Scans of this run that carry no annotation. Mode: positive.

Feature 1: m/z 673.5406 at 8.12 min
673.5385 [999]
671.6053 [21]
671.3841 [8]
670.6049 [9]
533.4451 [17]
532.4407 [125]
531.4396 [332]
517.4259 [10]
369.1914 [9]
329.1543 [11]
311.1490 [9]
255.1171 [9]
237.1087 [9]
209.0792 [9]
195.1024 [10]
183.1005 [11]
181.0838 [18]

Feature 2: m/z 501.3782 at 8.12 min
501.3755 [999]
499.3766 [40]
297.1413 [37]
295.1529 [39]
253.1041 [56]
237.1090 [64]
235.1338 [54]
223.1031 [38]
209.0755 [37]
197.0778 [35]
181.0814 [44]
169.0436 [36]

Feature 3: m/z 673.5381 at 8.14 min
673.5389 [999]
671.5770 [32]
670.5573 [29]
642.4910 [24]
532.4421 [123]
531.4381 [330]
329.1588 [53]
311.1377 [40]
255.1200 [37]
251.1208 [26]
237.1094 [24]
195.1003 [59]
179.0680 [38]

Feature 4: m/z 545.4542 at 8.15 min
543.4083 [658]
543.3383 [447]
296.2589 [999]
282.2806 [410]
195.0933 [463]

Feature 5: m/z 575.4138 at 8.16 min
575.4122 [999]
573.5036 [401]
573.4019 [50]
573.3040 [18]
572.4989 [600]
304.2605 [79]
297.1288 [18]
283.2840 [24]
282.2794 [81]
268.2600 [20]
237.1025 [21]
211.0943 [25]
209.0773 [22]

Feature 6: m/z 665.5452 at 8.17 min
665.5482 [999]
663.4674 [969]
663.3179 [54]
467.2272 [42]
383.2796 [41]
377.2346 [44]
367.1693 [48]
365.1566 [76]
351.1844 [58]
327.2266 [554]
299.1947 [45]
279.1613 [41]
249.1105 [53]
223.1263 [71]
209.0849 [47]
197.0767 [59]
191.1026 [40]

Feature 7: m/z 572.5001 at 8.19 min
572.5018 [999]
515.4185 [27]
325.1640 [26]
311.1458 [24]
305.2648 [42]
304.2610 [111]
290.2457 [23]
282.2797 [133]
269.2672 [24]
268.2626 [57]
237.1086 [23]

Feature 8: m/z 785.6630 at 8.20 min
785.6633 [999]
783.6473 [222]
782.6918 [23]
573.4942 [21]
532.4406 [62]
531.4394 [155]
529.4212 [63]
518.4267 [54]
517.4259 [84]
475.3786 [20]
407.2044 [19]
310.1391 [19]
295.2654 [41]
291.1590 [20]
253.1065 [19]
195.0987 [22]
181.0832 [30]

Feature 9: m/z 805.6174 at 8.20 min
805.6160 [999]
803.4042 [6]
197.0787 [6]
177.0852 [7]

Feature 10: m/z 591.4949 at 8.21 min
591.4950 [184]
589.4276 [999]

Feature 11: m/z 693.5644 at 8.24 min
693.5626 [999]
691.5473 [161]
691.4534 [53]
690.4846 [48]
247.2056 [103]

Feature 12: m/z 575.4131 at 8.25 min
575.4128 [999]
573.5049 [162]
573.4045 [49]
573.3583 [32]
572.5004 [341]
329.1548 [31]
237.1062 [24]
197.0777 [35]

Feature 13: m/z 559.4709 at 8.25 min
559.4672 [999]
557.4579 [631]
501.3827 [139]
369.1965 [140]
296.2912 [159]
253.1383 [109]
237.1069 [160]
223.0940 [179]
195.0980 [203]

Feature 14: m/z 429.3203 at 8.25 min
429.3182 [999]
427.2993 [87]
295.1517 [51]
197.0738 [46]
181.0835 [41]

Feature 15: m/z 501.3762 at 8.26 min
501.3769 [999]
255.1192 [28]
251.1216 [39]
237.1136 [34]
209.0745 [27]
197.0760 [51]
195.0970 [51]
181.0846 [51]

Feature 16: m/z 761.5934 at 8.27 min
761.5901 [999]
759.5716 [16]

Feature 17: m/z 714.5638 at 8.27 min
714.5633 [999]
712.6785 [36]
712.6262 [44]
712.5731 [40]
711.6311 [98]
711.4341 [30]
672.5180 [52]
655.5894 [34]
641.5016 [77]
640.4883 [170]
598.4366 [43]
449.3227 [33]
420.3427 [60]
329.1627 [30]
313.2120 [29]
295.1466 [32]
263.1620 [57]
235.1311 [28]
211.0981 [29]
209.0756 [56]
195.0966 [41]
181.0829 [38]

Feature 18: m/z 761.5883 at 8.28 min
761.5881 [999]
759.5701 [27]
603.4575 [6]

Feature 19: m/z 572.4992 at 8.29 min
572.4995 [999]
329.1497 [7]
325.1609 [13]
308.2968 [18]
295.1505 [9]
255.1164 [8]
253.1452 [8]
253.1041 [6]
251.1276 [9]
223.0928 [8]
209.0763 [7]
195.1015 [8]

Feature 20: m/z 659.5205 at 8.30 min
659.5214 [999]
657.5751 [115]
657.5015 [15]
656.5925 [52]
517.4205 [41]
503.4069 [40]
489.3910 [22]
447.3412 [19]
406.2911 [20]
405.2914 [44]
392.2886 [18]
391.2824 [87]
377.2660 [48]
369.1928 [18]
353.1594 [18]
267.1180 [19]
251.1249 [25]
207.0974 [18]
197.0726 [16]
183.0652 [21]
181.0811 [20]

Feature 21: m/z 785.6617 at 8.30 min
785.6601 [999]
783.6451 [56]
783.5513 [7]
601.5242 [8]
533.4429 [10]
532.4403 [57]
531.4361 [123]
529.4310 [7]
519.4338 [7]
518.4200 [36]
517.4213 [127]
441.2106 [7]
329.1539 [7]
309.1660 [7]
295.1509 [9]
253.1097 [12]
237.1095 [9]
235.1268 [7]
221.1195 [8]
209.0778 [9]
195.0978 [11]
181.0782 [9]

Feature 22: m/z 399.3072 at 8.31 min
399.3074 [999]
183.0618 [30]
181.0830 [30]

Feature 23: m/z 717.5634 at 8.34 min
717.5637 [999]

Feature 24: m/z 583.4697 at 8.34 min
583.4695 [999]
581.5118 [56]
581.3756 [25]
581.2941 [47]
580.4993 [36]
339.1383 [26]
313.2123 [69]
304.2339 [35]
303.2308 [59]
279.1191 [36]
253.1006 [33]
251.0867 [36]
237.1087 [61]
223.0957 [28]
209.0771 [41]
195.0972 [45]

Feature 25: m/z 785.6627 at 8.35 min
785.6635 [999]
783.6936 [20]
783.6282 [33]
727.6608 [20]
532.4544 [23]
531.4375 [129]
518.4261 [49]
517.4196 [138]
311.1489 [27]
277.1781 [20]
267.1238 [24]

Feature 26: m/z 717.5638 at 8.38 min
717.5632 [999]

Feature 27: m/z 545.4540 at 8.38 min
545.4539 [999]
503.4069 [39]
296.2578 [70]
277.2144 [14]
255.1149 [21]
209.0776 [16]
163.0701 [13]

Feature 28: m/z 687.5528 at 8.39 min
687.5530 [999]
685.5613 [21]
685.4377 [46]
684.6257 [8]
546.4567 [58]
545.4526 [138]
533.4492 [13]
532.4408 [61]
531.4391 [206]
352.3557 [10]
329.1571 [9]
237.1086 [9]
209.0784 [15]
195.0975 [8]
181.0835 [13]

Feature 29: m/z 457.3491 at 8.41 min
457.3506 [999]
312.1557 [36]
267.1200 [41]
197.0758 [60]

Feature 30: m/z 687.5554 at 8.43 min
687.5542 [999]
685.6431 [50]
685.5588 [21]
685.4324 [82]
685.3451 [19]
684.6404 [37]
611.4989 [17]
547.4628 [29]
546.4603 [123]
545.4549 [232]
532.4460 [19]
531.4357 [16]
407.2066 [17]
383.1614 [22]
367.1753 [21]
329.1627 [21]
237.1099 [30]
223.0931 [26]
209.0764 [21]
197.0790 [23]
183.0642 [26]

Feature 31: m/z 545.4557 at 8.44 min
545.4551 [999]
543.4218 [52]
543.3439 [52]
514.4646 [64]
297.2653 [82]
296.2598 [280]
265.1391 [61]
179.0677 [52]

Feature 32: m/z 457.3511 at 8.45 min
457.3505 [999]
370.6743 [39]
267.1217 [55]
181.0830 [49]

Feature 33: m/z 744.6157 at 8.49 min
744.6173 [389]
400.3283 [366]
399.3263 [999]
358.2820 [168]
357.2784 [672]
339.2663 [110]
321.2554 [56]
317.2451 [50]
275.1976 [59]
249.1851 [55]
221.1529 [63]
216.1812 [50]
215.1776 [74]
202.1677 [45]
201.1632 [184]
195.1417 [47]
190.1650 [50]
175.1491 [134]
163.1510 [75]
161.1343 [63]
159.1192 [46]
149.1310 [69]

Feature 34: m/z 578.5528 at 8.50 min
578.5569 [213]
576.4138 [538]
575.5150 [41]
575.4152 [999]
330.3337 [69]
329.3284 [160]
328.3219 [821]
323.1516 [50]
311.3149 [98]
310.3122 [347]
268.2668 [65]
209.0859 [46]
191.0688 [49]

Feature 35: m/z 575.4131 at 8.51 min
575.4141 [598]
573.5065 [657]
573.4090 [28]
572.5012 [999]
329.3249 [15]
329.1565 [12]
328.3212 [116]
326.3091 [15]
310.3076 [32]
308.2910 [14]
305.2682 [20]
304.2623 [110]
282.2802 [86]
193.0862 [17]

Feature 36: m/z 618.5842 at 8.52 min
558.0186 [98]
540.0031 [102]
473.3277 [84]
351.3465 [360]
350.3424 [999]
329.1602 [81]
237.1101 [82]
212.1995 [105]
170.1604 [79]
165.1273 [74]

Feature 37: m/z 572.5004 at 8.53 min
572.5004 [999]
324.2910 [8]
311.1494 [7]
308.2956 [8]
305.2628 [29]
304.2617 [83]
301.2640 [11]
283.2836 [16]
282.2771 [61]
253.1032 [7]
239.1272 [6]
237.1059 [15]
197.0732 [6]
195.0957 [7]
194.0910 [7]
183.0601 [8]
181.0827 [12]
165.0517 [7]

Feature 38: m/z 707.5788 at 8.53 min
707.5774 [999]
705.5709 [45]
705.4715 [16]
704.5914 [20]
407.2350 [17]
403.1941 [23]
387.1869 [17]
363.1755 [20]
323.1407 [15]
277.1408 [13]
265.1416 [13]

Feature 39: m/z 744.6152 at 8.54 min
744.6211 [999]
742.6777 [78]
741.5807 [74]
490.3958 [76]
489.3963 [175]
475.3728 [87]
399.3184 [102]
357.2802 [129]
337.1651 [65]
307.1902 [105]
253.1041 [66]
251.1229 [112]
209.0790 [76]
197.0822 [106]

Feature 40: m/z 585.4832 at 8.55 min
585.4859 [999]
582.5027 [104]
317.2483 [82]
295.1535 [53]
267.1172 [68]
255.1198 [52]
209.0755 [83]
197.0802 [66]
181.0810 [145]

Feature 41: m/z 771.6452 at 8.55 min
771.6457 [999]
769.6697 [23]
531.4380 [42]
518.4272 [41]
517.4243 [66]
503.3972 [20]
448.3525 [23]
447.3426 [28]
369.1783 [27]
309.1689 [20]
267.1163 [24]
237.1101 [22]
223.0923 [19]
197.0784 [27]
193.0800 [24]
181.0815 [32]

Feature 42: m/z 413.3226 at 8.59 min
413.3229 [999]
411.3153 [47]
163.0777 [68]

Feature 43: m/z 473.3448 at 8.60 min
473.3447 [999]
471.2948 [45]
418.2979 [40]

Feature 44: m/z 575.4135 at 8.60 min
575.4116 [999]
573.4845 [235]
573.4108 [49]
329.1605 [25]
328.3242 [67]
324.2929 [54]
314.3051 [29]
310.3087 [69]
277.1430 [18]
253.1409 [24]
209.1104 [19]
197.0753 [32]
183.0607 [24]
181.0857 [21]

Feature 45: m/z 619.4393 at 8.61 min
619.4388 [999]
617.5423 [26]
617.3528 [47]
558.0164 [29]
540.0018 [42]
477.9916 [36]
197.0784 [26]
191.1036 [25]
183.0623 [26]
181.0800 [28]

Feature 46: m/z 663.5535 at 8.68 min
663.5529 [999]
661.5822 [16]
661.4846 [16]
661.4022 [15]
661.3515 [17]
660.5194 [55]
426.4248 [20]
391.2709 [19]

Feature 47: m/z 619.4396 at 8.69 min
619.4390 [999]
617.4963 [45]
617.4559 [41]
539.9982 [92]
393.9689 [35]

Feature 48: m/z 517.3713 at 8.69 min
517.3701 [999]
515.3543 [106]
255.1217 [38]
237.1113 [36]
197.0761 [43]
181.0812 [40]

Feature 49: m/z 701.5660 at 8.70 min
701.5679 [999]
546.4528 [47]
545.4525 [119]
532.4429 [40]
531.4363 [190]
531.3941 [21]
181.0798 [18]

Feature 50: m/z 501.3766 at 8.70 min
501.3733 [999]
499.3679 [41]
193.0789 [48]

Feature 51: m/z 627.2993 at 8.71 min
625.5298 [385]
625.4074 [238]
587.4946 [235]
586.4794 [572]
585.4915 [999]
359.3107 [277]
351.1791 [238]
329.1558 [277]
307.1503 [310]
209.0772 [259]
181.0832 [586]
179.1021 [250]

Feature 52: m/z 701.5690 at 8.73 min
701.5675 [999]
699.6268 [26]
699.5535 [22]
698.6346 [19]
559.4717 [24]
546.4558 [111]
545.4536 [237]
532.4423 [42]
531.4349 [102]
395.1896 [14]
329.1522 [18]
297.1324 [16]
295.1173 [14]
209.0782 [18]
197.0737 [13]
193.0863 [13]
179.0704 [15]

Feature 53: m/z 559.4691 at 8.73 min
559.4706 [999]
557.5101 [98]
556.5097 [44]
309.1299 [36]
295.1483 [58]
235.1297 [36]
195.1004 [49]
181.0820 [55]

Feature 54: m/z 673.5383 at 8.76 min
673.5385 [999]
671.5615 [74]
670.6196 [32]
559.4752 [126]
409.2177 [41]
338.3434 [64]
329.1592 [65]
311.1445 [33]
293.1709 [34]
197.0769 [70]
179.1036 [63]
177.0892 [35]

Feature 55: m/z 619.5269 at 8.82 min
619.5264 [999]
617.4310 [8]
617.4048 [6]
540.0025 [12]

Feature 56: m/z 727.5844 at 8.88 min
727.5836 [999]
725.6733 [34]
724.6027 [24]
686.4376 [24]
685.4343 [38]
613.4454 [26]
612.4495 [24]
572.4735 [91]
571.4715 [188]
460.3521 [74]
459.3428 [321]
369.1975 [33]
303.2235 [31]
297.1292 [23]
295.1504 [30]
281.1361 [23]
267.1224 [26]
253.1346 [25]
235.1335 [29]
221.1184 [39]
197.1087 [24]
195.1002 [31]

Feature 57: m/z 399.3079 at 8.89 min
399.3090 [999]
295.1507 [34]
255.1220 [32]
237.1115 [39]
209.0764 [61]

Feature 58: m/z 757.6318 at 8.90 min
757.6329 [999]
755.6913 [49]
755.6447 [44]
755.4719 [22]
754.6204 [23]
615.5301 [28]
504.4135 [78]
503.4044 [101]
427.1953 [28]
399.3214 [24]
307.1872 [24]
277.2059 [23]
223.0970 [21]
195.0976 [36]
181.0830 [24]

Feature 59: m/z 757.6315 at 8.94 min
757.6311 [999]
755.6797 [99]
755.4569 [28]
754.6738 [31]
754.6284 [40]
754.4973 [24]
697.6400 [23]
683.6244 [20]
615.5372 [19]
503.4074 [92]
381.1860 [24]
329.1593 [29]
307.1873 [31]
293.1328 [20]
277.1764 [21]
253.1006 [22]
249.1501 [19]
237.1071 [23]
211.0993 [20]
197.0808 [19]

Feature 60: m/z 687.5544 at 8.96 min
687.5548 [999]
685.6199 [15]
685.5697 [8]
685.4375 [50]
685.3533 [10]
684.6042 [42]
646.5112 [12]
645.5062 [15]
546.4546 [14]
545.4553 [53]
532.4467 [11]
531.4401 [34]
433.3362 [20]
419.3128 [24]
381.1841 [9]
329.1551 [13]
325.1641 [9]
255.1224 [8]
197.0783 [17]
181.0843 [13]
164.0801 [8]
163.0714 [8]

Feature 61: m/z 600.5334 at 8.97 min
600.5336 [999]
350.3180 [40]
343.1775 [19]
333.2951 [100]
332.2926 [648]
331.2634 [42]
310.3022 [23]
253.1427 [37]
237.1142 [22]
235.1286 [18]
223.0951 [32]
209.0763 [31]
195.0989 [53]
181.0838 [44]
179.0697 [28]

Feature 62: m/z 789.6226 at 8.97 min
789.6230 [999]
787.7068 [14]
787.6020 [70]
786.6699 [27]
419.2498 [13]
295.1545 [13]

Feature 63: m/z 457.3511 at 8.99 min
457.3489 [999]
255.1213 [67]
211.0885 [37]
209.0756 [62]
193.0856 [37]
183.0675 [41]
181.0824 [91]

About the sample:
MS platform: maXis
Run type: standard
Material: synthetic acyl ester mixture with fatty acid C17:1
Method: LC-MS/MS, maXis Q-ToF, positive mode
Data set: Synthetic mixtures of acyl esters
